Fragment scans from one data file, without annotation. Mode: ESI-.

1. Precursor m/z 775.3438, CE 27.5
mz,intensity
61.9883,10
79.9575,3
96.9602,100

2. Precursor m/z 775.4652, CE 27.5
mz,intensity
78.9591,4
79.9574,3
96.9602,100

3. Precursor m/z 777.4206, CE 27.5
mz,intensity
61.9883,14
96.9602,6
133.0297,8
150.1500,7
177.0190,9
178.0266,8
201.1131,31
209.1186,64
217.9895,5
227.1286,12
235.0830,11
241.2877,5
253.0935,14
277.2176,100
298.6853,5
336.7672,5
437.2024,9
513.3060,9
697.4116,6
777.4216,11

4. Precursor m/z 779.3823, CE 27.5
mz,intensity
59.0138,100
103.0151,75

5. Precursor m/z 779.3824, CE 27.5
mz,intensity
59.0138,100
103.0150,66

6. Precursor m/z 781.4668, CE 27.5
mz,intensity
60.7492,29
65.7292,45
67.3586,36
68.8176,37
69.7153,100
82.8608,34
203.2210,41
310.4933,36

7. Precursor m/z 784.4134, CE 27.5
mz,intensity
61.9883,100

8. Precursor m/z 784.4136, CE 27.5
mz,intensity
61.9884,100

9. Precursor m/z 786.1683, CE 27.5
mz,intensity
61.9883,100
117.0348,20
119.0500,4
145.0297,42
269.0456,69
270.0490,4
441.1230,8
442.1272,6
723.1725,49
724.1762,7
726.2680,4

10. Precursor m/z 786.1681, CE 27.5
mz,intensity
61.9883,100
117.0348,4
145.0297,8
211.0764,5
269.0456,13
511.0880,4
723.1712,8

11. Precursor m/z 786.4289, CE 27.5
mz,intensity
61.9884,100

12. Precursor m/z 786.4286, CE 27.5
mz,intensity
61.9883,100

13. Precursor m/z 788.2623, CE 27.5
mz,intensity
61.9883,100

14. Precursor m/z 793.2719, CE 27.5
mz,intensity
61.9883,46
109.0298,14
122.0374,7
137.0245,43
149.0240,8
150.0317,7
161.0247,8
164.0119,8
165.0192,27
176.0117,17
205.0131,8
229.0507,8
231.0664,15
247.0609,8
259.0638,7
613.6465,7
631.2161,100
632.2224,13
641.2236,11
677.4330,7
780.6083,7
793.2730,10

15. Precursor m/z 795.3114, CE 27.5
mz,intensity
99.9259,11
116.9287,100
116.9726,9
117.9289,4

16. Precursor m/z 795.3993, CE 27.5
mz,intensity
59.0138,100
141.0171,56
255.2332,5
277.2172,4
337.2365,5
397.1358,11
437.1274,4

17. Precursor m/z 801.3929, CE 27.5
mz,intensity
59.0139,4
61.9884,6
71.0139,4
87.0089,12
150.0688,45
163.0768,6
164.0845,14
179.1080,26
327.2179,17
489.3236,6
506.3251,5
507.3333,33
508.3360,5
669.3868,100
670.3874,10
801.3991,8

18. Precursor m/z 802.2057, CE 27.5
mz,intensity
61.9884,30
269.0457,100
270.0492,5
739.2095,17

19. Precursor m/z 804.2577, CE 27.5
mz,intensity
61.9883,100

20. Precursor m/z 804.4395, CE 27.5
mz,intensity
61.9884,100

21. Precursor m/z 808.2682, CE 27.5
mz,intensity
61.9883,100

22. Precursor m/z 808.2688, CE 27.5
mz,intensity
61.9884,100

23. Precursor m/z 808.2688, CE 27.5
mz,intensity
61.9884,100

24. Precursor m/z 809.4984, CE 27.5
mz,intensity
67.0375,56
93.5764,57
98.2270,100
210.9508,53
699.4614,67

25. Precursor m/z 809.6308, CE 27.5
mz,intensity
453.3376,100
454.3424,6

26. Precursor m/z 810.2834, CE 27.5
mz,intensity
61.9883,100

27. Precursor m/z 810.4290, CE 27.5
mz,intensity
61.9883,100

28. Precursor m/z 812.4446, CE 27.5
mz,intensity
61.9883,100

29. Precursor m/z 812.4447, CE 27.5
mz,intensity
61.9884,100

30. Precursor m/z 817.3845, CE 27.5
mz,intensity
59.0138,100
96.9932,6
141.0171,50
277.2173,5
359.2209,3
397.1352,9
437.1265,4

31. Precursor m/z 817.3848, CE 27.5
mz,intensity
59.0138,100
141.0171,50
277.2170,5
359.2202,6
397.1348,12
437.1275,4

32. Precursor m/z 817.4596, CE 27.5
mz,intensity
85.0295,4
171.1028,10
211.1340,14
229.1444,10
327.2178,100
328.2208,3

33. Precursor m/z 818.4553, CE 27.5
mz,intensity
61.9884,100

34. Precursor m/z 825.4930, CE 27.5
mz,intensity
259.8983,100
366.2516,83
583.3649,91
599.9700,87

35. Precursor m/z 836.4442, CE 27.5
mz,intensity
59.0139,5
71.0139,3
71.0503,4
89.0246,4
179.0558,4
469.3326,100
470.3369,6
793.4396,6

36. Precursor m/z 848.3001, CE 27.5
mz,intensity
59.0138,5
61.9884,100
63.0369,4
71.0139,5
73.0294,5
74.9371,4
93.9225,4
94.9833,4
134.0613,10
158.9097,4
182.8694,4
248.7658,5
340.1472,6
538.5833,5
753.2827,29
785.3043,67
786.3181,5

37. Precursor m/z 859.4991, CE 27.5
mz,intensity
210.9272,46
277.2164,99
327.2165,100
334.4026,41
411.9262,40
488.4114,44
572.0416,41
585.0387,42
716.2126,43

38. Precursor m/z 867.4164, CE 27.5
mz,intensity
61.9884,4
150.0687,23
163.0759,4
164.0844,6
179.1078,14
327.2182,8
489.3221,5
506.3277,4
507.3333,27
651.3753,5
669.3864,100
670.3900,9

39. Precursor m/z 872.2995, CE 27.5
mz,intensity
61.9884,100

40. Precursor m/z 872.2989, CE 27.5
mz,intensity
61.9883,100

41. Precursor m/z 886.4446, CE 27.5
mz,intensity
61.9884,100

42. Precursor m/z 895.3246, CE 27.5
mz,intensity
121.0299,4
136.0167,55
139.0403,5
151.0402,90
342.1106,4
357.1346,100
358.1379,3
501.1769,7
543.1873,8

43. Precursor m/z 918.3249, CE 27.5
mz,intensity
71.0140,100
84.9510,30
85.0297,50
114.0287,35
121.0293,50
133.0302,36
135.0448,45
160.0410,45
161.0247,80
269.0804,36
269.1097,35
285.0406,56
491.1871,57
492.1974,51
493.1960,51
494.2029,54
504.1996,70
505.1996,75
534.2176,41
583.8860,41
696.0551,44

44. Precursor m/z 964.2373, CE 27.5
mz,intensity
73.0295,7
133.0297,23
135.0454,16
161.0246,86
177.0559,4
179.0351,22
221.0452,7
227.0352,33
251.0559,4
255.0300,45
256.0366,5
281.0671,9
284.0328,53
285.0406,100
323.0779,3
431.0984,33
469.1353,86
755.1830,63
756.1833,3
901.2419,39

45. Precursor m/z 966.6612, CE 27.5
mz,intensity
81.0342,2
82.8795,2
356.9426,2
433.5266,2
478.7456,2
904.6638,4
905.6776,14
906.6730,13
966.6615,100

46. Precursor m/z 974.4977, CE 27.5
mz,intensity
74.0046,8
161.0255,13
196.7662,8
212.9319,9
472.4208,8
569.9810,10
911.4937,39
974.4962,100

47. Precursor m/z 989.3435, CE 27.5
mz,intensity
70.9246,8
70.9278,10
79.0020,7
89.0250,7
136.0170,17
151.0402,33
161.0253,8
182.9021,7
244.8369,8
357.1346,100
501.1790,8
519.1824,8
561.2001,25
989.3374,15

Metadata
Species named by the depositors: Clematis chinensis
Mass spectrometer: Q Exactive
Study: Reference metabolome of Clematis chinensis, several tissues, redundant spectra removed
